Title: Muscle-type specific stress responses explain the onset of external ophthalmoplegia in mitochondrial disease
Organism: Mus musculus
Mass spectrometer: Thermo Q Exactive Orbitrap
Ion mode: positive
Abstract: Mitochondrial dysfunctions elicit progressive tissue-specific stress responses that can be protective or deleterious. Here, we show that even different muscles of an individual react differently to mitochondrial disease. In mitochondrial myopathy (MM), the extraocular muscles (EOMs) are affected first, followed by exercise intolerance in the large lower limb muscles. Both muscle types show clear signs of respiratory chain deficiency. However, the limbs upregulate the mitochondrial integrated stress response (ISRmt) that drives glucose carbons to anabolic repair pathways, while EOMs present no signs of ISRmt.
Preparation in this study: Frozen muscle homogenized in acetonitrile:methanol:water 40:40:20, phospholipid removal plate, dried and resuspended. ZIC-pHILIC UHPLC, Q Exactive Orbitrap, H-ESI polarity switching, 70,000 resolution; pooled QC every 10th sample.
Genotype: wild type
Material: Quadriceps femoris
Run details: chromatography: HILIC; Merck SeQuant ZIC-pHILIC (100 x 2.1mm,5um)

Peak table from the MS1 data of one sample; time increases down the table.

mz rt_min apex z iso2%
69.045 2.33 1.7e6 - -
230.175 2.33 1.6e6 - -
155.107 2.33 1.4e6 - -
197.117 2.33 1.3e6 - -
322.186 2.33 1.2e6 - -
210.170 2.33 1.1e6 - -
196.097 2.33 9.9e5 - -
223.154 2.33 9.5e5 - -
164.107 2.33 8.2e5 - -
109.101 2.33 6.6e5 - -
224.149 2.33 6.5e5 - -
151.112 2.33 5.2e5 - -
117.091 2.33 5.2e5 - -
228.160 2.33 4.6e5 - -
192.102 2.33 4.1e5 - -
360.194 2.33 3.8e5 - -
265.155 2.33 3.6e5 - -
136.112 2.33 3.5e5 - -
154.123 2.33 3.3e5 - -
170.154 2.33 3.1e5 - -
328.223 2.35 1.8e6 - -
446.259 2.35 1.5e6 1 -
173.117 2.35 1.3e6 - -
220.110 2.35 7.4e5 - -
190.123 2.35 7.4e5 - -
294.191 2.35 5.8e5 - -
122.096 2.35 5.2e5 - -
275.186 2.35 4.5e5 - -
210.149 2.35 4.4e5 - -
324.165 2.35 3.6e5 - -
210.134 2.35 3.1e5 - -
207.123 2.35 2.8e5 - -
334.222 2.35 2.7e5 - -
148.112 2.35 2.7e5 - -
260.222 2.37 1.8e6 1 -
165.112 2.37 1.2e6 - -
184.133 2.37 1.1e6 - -
153.102 2.37 1.1e6 - -
182.081 2.37 9.4e5 - -
182.154 2.37 7.6e5 - -
196.133 2.37 6.6e5 - -
248.222 2.37 6.6e5 - -
164.074 2.37 5.6e5 - -
232.227 2.37 5.0e5 - -
206.118 2.37 4.9e5 - -
182.139 2.37 4.3e5 - -
168.138 2.37 4.3e5 - -
165.102 2.37 4.2e5 - -
306.264 2.37 4.0e5 - -
315.216 2.37 3.5e5 - -
333.154 2.37 2.8e5 - -
231.170 2.39 1.7e6 - -
158.118 2.39 1.6e6 - -
190.144 2.39 1.3e6 - -
140.107 2.39 9.5e5 - -
179.064 2.39 7.9e5 - -
305.160 2.39 7.5e5 - -
292.212 2.39 6.4e5 - -
350.181 2.39 6.1e5 - -
58.065 2.39 5.9e5 - -
160.097 2.39 5.3e5 - -
176.107 2.39 5.3e5 - -
162.091 2.39 5.0e5 - -
321.147 2.39 4.7e5 - -
191.085 2.39 4.6e5 - -
221.671 2.39 4.3e5 - -
343.295 2.39 4.2e5 - -
136.076 2.39 4.1e5 - -
453.343 2.39 3.8e5 - -
185.128 2.39 3.7e5 - -
111.117 2.41 1.8e6 - -
138.091 2.41 1.4e6 - -
217.199 2.41 1.3e6 - -
308.170 2.41 1.2e6 - -
180.102 2.41 1.1e6 - -
182.118 2.41 8.5e5 - -
179.128 2.41 7.4e5 - -
137.133 2.41 5.8e5 - -
130.123 2.41 5.7e5 - -
158.096 2.41 5.4e5 - -
129.127 2.41 5.2e5 - -
307.175 2.41 4.5e5 - -
157.122 2.41 4.2e5 - -
128.071 2.41 3.5e5 - -
155.081 2.41 3.2e5 - -
57.070 2.41 3.2e5 - -
168.066 2.41 2.2e5 - -
259.154 2.41 2.1e5 - -
188.092 2.41 2.1e5 - -
209.138 2.43 1.4e6 - -
399.260 2.43 1.1e6 - -
194.118 2.43 9.1e5 - -
235.204 2.43 6.0e5 - -
486.292 2.43 6.0e5 - -
284.207 2.43 5.9e5 - -
278.232 2.43 5.9e5 - -
137.096 2.43 5.5e5 - -
245.138 2.43 5.5e5 - -
260.203 2.43 5.1e5 - -
148.076 2.43 4.7e5 - -
